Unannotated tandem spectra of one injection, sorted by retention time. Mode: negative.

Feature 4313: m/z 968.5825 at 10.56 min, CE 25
TALL: 112.9844
MEDIUM: 180.9723
SHORT: 101.0227

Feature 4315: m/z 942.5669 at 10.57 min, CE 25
TALL: 112.9844
SHORT: 102.9553,180.9715,687.6613,799.4126,853.6031

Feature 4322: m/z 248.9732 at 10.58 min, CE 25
TALL: 248.9731
SHORT: 112.9845

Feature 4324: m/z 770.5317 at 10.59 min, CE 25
TALL: 281.2485,702.5440
MEDIUM: 253.2165,255.2324,438.2980
SHORT: 78.0618,281.2799,306.2524,420.2876

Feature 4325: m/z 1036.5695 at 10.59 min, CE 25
TALL: 112.9843
MEDIUM: 180.9723
SHORT: 98.9313,230.0815,248.9602

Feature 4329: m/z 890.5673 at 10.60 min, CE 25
TALL: 102.9556
SHORT: 131.8732,157.9321,335.6624,428.7361,629.4732

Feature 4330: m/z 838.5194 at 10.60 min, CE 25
TALL: 152.9951,281.2499,311.2973,574.3108,702.5416,751.5207,770.5396
MEDIUM: 447.2925,523.8181,648.5060

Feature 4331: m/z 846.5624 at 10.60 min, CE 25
TALL: 329.2487,778.5778
MEDIUM: 112.9834,281.2478,466.3339,580.3348,580.4183
SHORT: 252.1296,285.2574,687.5800

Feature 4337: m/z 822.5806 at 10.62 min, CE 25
TALL: 281.2485,283.2643,772.5875
MEDIUM: 255.2331,309.2793,754.5592
SHORT: 281.2803,303.2328,304.2359,508.3409

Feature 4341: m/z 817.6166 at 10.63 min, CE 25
TALL: 152.9949,279.2332,280.2374,281.2480,282.2522,311.2961,447.2890,448.2905,730.5475,757.5931

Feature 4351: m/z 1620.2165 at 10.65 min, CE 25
TALL: 281.2485,282.2514,283.2651,772.5865,773.5870
MEDIUM: 97.4737,97.4808,284.2680,1349.6658,1521.8651

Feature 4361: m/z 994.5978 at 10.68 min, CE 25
TALL: 112.9843
MEDIUM: 180.9725,578.3909,807.7578
SHORT: 97.0506,189.7816,930.8783

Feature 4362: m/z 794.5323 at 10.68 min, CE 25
TALL: 279.2331,283.2642,331.2643
MEDIUM: 281.2485,305.2493,480.3118,726.5381
SHORT: 140.0109,287.2746

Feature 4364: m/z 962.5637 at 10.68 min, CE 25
TALL: 146.9601,174.9554
MEDIUM: 104.9523,322.9363,578.7721,580.3735,580.4549
SHORT: 145.9318,405.4256,477.5047

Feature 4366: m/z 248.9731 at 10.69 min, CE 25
TALL: 248.9731
SHORT: 112.9846

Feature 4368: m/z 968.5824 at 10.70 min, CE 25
TALL: 112.9844
MEDIUM: 180.9724

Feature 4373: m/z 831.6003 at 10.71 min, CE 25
TALL: 281.2486,282.2525,771.6166
MEDIUM: 80.9037,260.7105,340.6684,340.7231,358.9495,452.7434

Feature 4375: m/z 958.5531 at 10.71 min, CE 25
TALL: 102.9555
MEDIUM: 112.9842,170.9425,388.2093,580.3726,580.4506,598.9617

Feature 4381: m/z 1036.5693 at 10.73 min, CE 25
TALL: 112.9843
MEDIUM: 180.9722
SHORT: 248.9607

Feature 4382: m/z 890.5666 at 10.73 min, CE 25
TALL: 102.9555
MEDIUM: 281.2482
SHORT: 217.8096,384.2369,391.9660,651.4910

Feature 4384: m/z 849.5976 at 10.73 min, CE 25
TALL: 80.0625,188.1518,281.2476,282.2542,309.2792,310.2836,340.8066,378.9537,693.6542,799.6013

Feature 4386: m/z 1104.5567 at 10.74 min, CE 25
TALL: 112.9844
MEDIUM: 180.9722,248.9606,580.3953,580.4816
SHORT: 83.0503,959.0358

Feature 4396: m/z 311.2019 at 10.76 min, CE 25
TALL: 174.9554,311.1989
MEDIUM: 149.0966,291.1621

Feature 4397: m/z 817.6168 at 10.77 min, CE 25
TALL: 152.9951,279.2318,281.2482,282.2516,311.2982,447.2882,580.3583,580.4432,730.5466,757.5927

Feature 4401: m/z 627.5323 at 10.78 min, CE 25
TALL: 89.2657,97.4790,123.7025,231.0114,614.5829
MEDIUM: 85.4335,142.1091,147.3820,255.3894

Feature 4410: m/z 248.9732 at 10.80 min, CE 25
TALL: 248.9731
SHORT: 112.9842

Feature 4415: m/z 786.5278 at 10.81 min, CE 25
TALL: 255.2329,283.2641,718.5375
MEDIUM: 279.2325,281.2496
SHORT: 435.3271,480.3101

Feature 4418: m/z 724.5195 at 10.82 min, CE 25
TALL: 100.9322,115.9191,158.9745,280.0012,374.3584,523.7106

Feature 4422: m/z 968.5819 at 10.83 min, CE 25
TALL: 112.9843
SHORT: 180.9723

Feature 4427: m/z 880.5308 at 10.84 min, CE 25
TALL: 281.2485,283.2644,744.5544
MEDIUM: 112.9842,255.2334,309.2803,480.3081,812.5434
SHORT: 92.9263,785.4844

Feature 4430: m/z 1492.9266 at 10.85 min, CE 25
TALL: 87.0069,111.0963,197.8008,219.2143,227.0360,290.0888,467.3591,580.3911,799.2183,1151.9065

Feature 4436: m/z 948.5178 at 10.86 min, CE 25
TALL: 112.9843,281.2488,283.2645,744.5548
MEDIUM: 281.2195,340.3160,812.5414,897.5210,921.6474
SHORT: 196.8462

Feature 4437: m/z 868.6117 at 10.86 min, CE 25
TALL: 112.9843
MEDIUM: 359.2953,651.0945,808.6276
SHORT: 90.8900,120.0721,254.9106,288.9196,363.3285,539.4199

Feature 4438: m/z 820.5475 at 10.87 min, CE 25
TALL: 305.2487,357.2796,752.5610
MEDIUM: 269.2487,283.2645,464.3147,760.5850
SHORT: 281.2468,303.2336,446.3034

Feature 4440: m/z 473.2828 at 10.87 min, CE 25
TALL: 473.2823
MEDIUM: 97.4803
SHORT: 81.8843,87.5987,93.3929,110.7366,133.0007,155.6254

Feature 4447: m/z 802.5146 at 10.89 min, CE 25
TALL: 281.2484,283.2641,744.5565,802.5102
MEDIUM: 89.0226,101.0227,355.2648,594.5716,756.6284
SHORT: 113.0227

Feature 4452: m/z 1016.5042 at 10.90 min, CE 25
TALL: 112.9844,281.2492,283.2632,580.4106,744.5530,812.5444
MEDIUM: 417.2550,580.3021,580.4894,615.4188

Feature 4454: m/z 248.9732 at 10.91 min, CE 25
TALL: 248.9731
SHORT: 248.9193,249.0265

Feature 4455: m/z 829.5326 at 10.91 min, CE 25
TALL: 281.2485,282.2518,283.2649,744.5607,829.5436
MEDIUM: 168.0429,284.2685,336.2519,375.7135,769.6207

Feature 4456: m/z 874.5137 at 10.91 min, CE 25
TALL: 281.2481,298.0012,562.2466,564.2629,874.5124
MEDIUM: 112.9842,283.2637,354.9369,411.2057,623.8533

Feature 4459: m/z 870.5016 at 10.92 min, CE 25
TALL: 102.9556,281.2487,283.2643,744.5565,802.5159
MEDIUM: 79.9738,112.9836,447.2562

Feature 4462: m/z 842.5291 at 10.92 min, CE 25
TALL: 96.9587,152.9949,281.2485,283.2638,305.2487,337.3138,473.3052,755.5575,782.6093
MEDIUM: 744.5540

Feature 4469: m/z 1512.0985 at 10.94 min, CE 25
TALL: 281.2486,283.2643,744.5554
MEDIUM: 97.4799,480.3084
SHORT: 281.2803

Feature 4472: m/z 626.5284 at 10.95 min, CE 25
TALL: 113.9964,231.0374,401.3758,436.3282,571.6566

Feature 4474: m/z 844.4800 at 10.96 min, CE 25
TALL: 76.0118,96.9583,135.1472,196.8948,221.0390,281.2477,343.6953,580.2113,784.4310,844.4815

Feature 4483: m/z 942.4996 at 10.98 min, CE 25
TALL: 112.9840,174.9552,564.2625,874.5072
MEDIUM: 146.9602,178.9593,281.2476,297.9997,411.2061,879.5358

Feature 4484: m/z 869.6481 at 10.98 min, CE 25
TALL: 144.8903,228.8703,298.0006,359.2956,788.8582

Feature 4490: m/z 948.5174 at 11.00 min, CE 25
TALL: 112.9845,281.2485,283.2647,744.5547
MEDIUM: 812.5391
SHORT: 311.7287,448.2804,498.5627,807.9244

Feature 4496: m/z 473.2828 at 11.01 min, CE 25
TALL: 473.2826
SHORT: 130.1365,211.0296,228.9659,267.7134

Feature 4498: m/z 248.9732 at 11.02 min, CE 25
TALL: 248.9731
SHORT: 112.9843

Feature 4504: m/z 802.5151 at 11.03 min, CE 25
TALL: 281.2485,283.2650,744.5548,802.5110
MEDIUM: 253.2181,267.2312,281.2191,505.1734
SHORT: 230.1342,729.7646

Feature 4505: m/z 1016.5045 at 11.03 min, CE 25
TALL: 112.9844,281.2487,744.5588,812.5440
MEDIUM: 86.0712,895.5975

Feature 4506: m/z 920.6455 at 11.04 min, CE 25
TALL: 112.9844
MEDIUM: 179.0432,214.8837,388.1844,469.3977,492.6717,674.6941,789.7548,918.0381

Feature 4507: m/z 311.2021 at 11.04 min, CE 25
TALL: 174.9554,311.1998
MEDIUM: 99.8594,149.0963

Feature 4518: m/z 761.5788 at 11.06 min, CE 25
TALL: 117.0366,159.8023,333.9492,338.7456,580.3901,749.3362

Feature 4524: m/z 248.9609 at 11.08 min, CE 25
TALL: 112.9844

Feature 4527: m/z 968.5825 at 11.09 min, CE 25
TALL: 112.9843
MEDIUM: 88.8829,116.1213,164.0242,183.1341,195.9078,275.0562,663.7917,716.4784,893.1702

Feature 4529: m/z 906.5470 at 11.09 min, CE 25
TALL: 209.8089,281.2491,283.2643,307.2641,309.2794,580.4136,770.5663,838.5504
MEDIUM: 242.7424,256.7988

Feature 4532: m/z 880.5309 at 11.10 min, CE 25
TALL: 281.2486,283.2649,744.5564
MEDIUM: 112.9839,812.5346
SHORT: 145.8569,182.9760,281.2799,413.3838,482.1906

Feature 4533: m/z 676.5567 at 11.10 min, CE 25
TALL: 129.8264,202.0974,288.2938,319.8079,536.2939,641.5190

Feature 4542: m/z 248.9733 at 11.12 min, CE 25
TALL: 248.9732
SHORT: 112.9845

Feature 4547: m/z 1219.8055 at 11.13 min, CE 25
TALL: 107.1347,109.9776,395.2215,539.1484,698.9677,773.7347,985.9767,1173.8025

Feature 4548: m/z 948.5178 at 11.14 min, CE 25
TALL: 112.9841,281.2487,283.2646,744.5544
MEDIUM: 157.1047,619.1274,732.5748

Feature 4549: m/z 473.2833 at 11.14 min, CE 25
TALL: 97.4766,473.2830
MEDIUM: 286.2314
SHORT: 85.2263

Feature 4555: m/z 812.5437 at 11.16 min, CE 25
TALL: 281.2487,283.2643,744.5551
MEDIUM: 480.3095
SHORT: 281.2799

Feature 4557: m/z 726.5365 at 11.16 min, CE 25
TALL: 100.9321,115.9194,158.9747,279.2326,281.2487
MEDIUM: 112.9410,431.7662,463.9568,579.9770

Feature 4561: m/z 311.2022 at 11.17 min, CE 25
TALL: 174.9552,311.2000
MEDIUM: 149.0964
SHORT: 117.1419,156.0052,195.8913

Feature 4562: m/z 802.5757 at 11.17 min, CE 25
TALL: 115.9193,281.2479,283.2409,327.2337,492.3536,580.3848
MEDIUM: 145.1020,246.8236,486.1174,744.5573

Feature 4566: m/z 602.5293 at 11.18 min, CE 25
TALL: 200.1885,290.9943,308.2797,436.1574

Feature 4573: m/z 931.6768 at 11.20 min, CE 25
TALL: 931.6756
MEDIUM: 107.9100,140.0104,145.1013,201.0982,310.7061,316.1499,580.3884,680.9210,846.8260

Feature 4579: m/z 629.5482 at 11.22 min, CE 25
TALL: 194.0249,231.7562,353.7290,392.1926,400.0074

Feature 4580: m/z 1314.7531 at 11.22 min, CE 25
TALL: 112.9844,179.0555,1132.7644
MEDIUM: 89.0227,101.0227,143.0346,161.0445,221.0664,243.0479,1154.7495

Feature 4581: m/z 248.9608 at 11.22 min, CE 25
TALL: 112.9844

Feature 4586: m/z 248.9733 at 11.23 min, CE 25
TALL: 248.9731
SHORT: 112.9843

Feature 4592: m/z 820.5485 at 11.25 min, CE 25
TALL: 305.2487,752.5654
MEDIUM: 229.9875,255.2323,269.2476,283.2623,464.3110,760.5951
SHORT: 261.0267,311.3312

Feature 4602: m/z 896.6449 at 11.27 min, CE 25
TALL: 112.9843
MEDIUM: 87.9626,99.8662,164.1921,281.2491,310.9946,380.8856,664.5381,670.1656,870.6675

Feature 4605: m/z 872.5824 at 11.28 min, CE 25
TALL: 281.2486,357.2799,804.5892
MEDIUM: 112.9843,295.2638,309.2820,323.2962,446.3022,464.3159,812.6221

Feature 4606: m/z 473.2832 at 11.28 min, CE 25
TALL: 473.2816
MEDIUM: 225.6721
SHORT: 110.0595

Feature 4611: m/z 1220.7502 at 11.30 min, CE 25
TALL: 112.9843,161.0446,620.5870,1106.7531,1152.5391
MEDIUM: 101.0224,109.1041,179.0564,575.8114

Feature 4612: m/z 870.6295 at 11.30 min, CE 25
TALL: 97.4813,112.9843
MEDIUM: 95.8793,97.4742,164.2642,207.0812
SHORT: 77.6250,150.5319,337.4474

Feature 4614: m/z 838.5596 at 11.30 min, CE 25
TALL: 80.9154,283.2641,307.2645,770.5687
MEDIUM: 272.1880,398.8238,538.0657,599.7151,646.9476,807.2915

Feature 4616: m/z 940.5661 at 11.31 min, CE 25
TALL: 112.9842,357.2800,804.5892
MEDIUM: 114.0746,415.9280,464.3141
SHORT: 258.9560,351.2126

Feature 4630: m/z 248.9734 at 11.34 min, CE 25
TALL: 248.9732
SHORT: 112.9843

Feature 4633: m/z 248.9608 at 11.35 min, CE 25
TALL: 112.9844

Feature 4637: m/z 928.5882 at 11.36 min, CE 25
TALL: 112.9843
SHORT: 146.9198,190.8674,224.1058,353.2180,368.3582,422.3012,642.0396,682.0507,818.6642

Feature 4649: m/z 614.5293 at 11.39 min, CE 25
TALL: 123.0650,159.9062,211.1575,545.3759

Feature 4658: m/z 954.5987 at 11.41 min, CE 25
TALL: 112.9844,115.9199
MEDIUM: 100.9316,158.9743
SHORT: 108.8868,180.9723,686.0579,830.0657,830.2629,945.7850

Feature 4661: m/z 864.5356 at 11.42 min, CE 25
TALL: 281.2485,309.2808,728.5585
MEDIUM: 112.9845,241.1487,436.1646,465.7318,580.4161,580.4988,796.5537

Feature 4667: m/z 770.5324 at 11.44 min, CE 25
TALL: 255.2330,307.2645,702.5426
MEDIUM: 281.2483,283.2648,464.3131
SHORT: 279.2320,309.2789,346.3477,725.0623

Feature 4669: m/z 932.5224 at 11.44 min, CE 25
TALL: 112.9840,281.2490,309.2803,728.5602
MEDIUM: 162.0584,257.3124,388.1283,410.2224,464.3095,796.5496

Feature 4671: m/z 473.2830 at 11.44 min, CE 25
TALL: 473.2823
MEDIUM: 97.4737,97.4804
SHORT: 128.4805,156.5031,157.9020,219.5842,224.8466

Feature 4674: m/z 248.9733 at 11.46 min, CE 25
TALL: 248.9731
SHORT: 112.9843

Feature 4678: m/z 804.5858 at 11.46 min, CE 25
TALL: 255.2332,281.2489,357.2799
MEDIUM: 303.2328,464.3152,744.5522,804.5945
SHORT: 212.9119,230.2090,349.7423

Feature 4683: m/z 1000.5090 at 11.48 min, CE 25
TALL: 112.9845,281.2483,580.2796,728.5609
MEDIUM: 250.9905,252.8180,309.2823,580.2003,713.8704,796.5435

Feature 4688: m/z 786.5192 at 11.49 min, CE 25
TALL: 281.2485,728.5586,786.5154
MEDIUM: 309.2790,464.3139
SHORT: 92.0464,523.0604,667.1830

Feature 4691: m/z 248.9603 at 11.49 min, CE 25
TALL: 112.9843

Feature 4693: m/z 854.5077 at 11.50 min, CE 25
TALL: 89.0223,101.0226,102.9550,281.2483,646.6159,728.5579,786.5182,808.6689
MEDIUM: 119.0341,309.2840

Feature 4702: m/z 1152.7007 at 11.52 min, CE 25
TALL: 112.9844
MEDIUM: 180.9725,970.7164
SHORT: 101.0226,242.9447,260.1801,725.8930,874.1048,1055.5348,1092.5214

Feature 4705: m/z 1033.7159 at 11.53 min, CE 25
TALL: 153.8030,279.7042,352.1087,580.4527,580.5314,820.0631

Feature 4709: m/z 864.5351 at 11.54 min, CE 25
TALL: 281.2486,728.5601
MEDIUM: 309.2802,464.3157,796.5544
SHORT: 80.9525,112.9840,446.3016

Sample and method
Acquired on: Thermo Q Exactive Orbitrap
Preparation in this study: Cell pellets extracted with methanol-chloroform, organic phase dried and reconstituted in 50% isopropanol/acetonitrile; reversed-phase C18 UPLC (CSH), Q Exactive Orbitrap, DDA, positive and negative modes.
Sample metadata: run type: pooled QC; method: negative ion mode; material: Renal cancer cells (RCC4); chromatography: Reversed phase; ACQUITY UPLC CSH C18 (150 x 2.1mm,1.7um); sample source: Renal cancer cells (RCC4) Factor Value[Ion
Project: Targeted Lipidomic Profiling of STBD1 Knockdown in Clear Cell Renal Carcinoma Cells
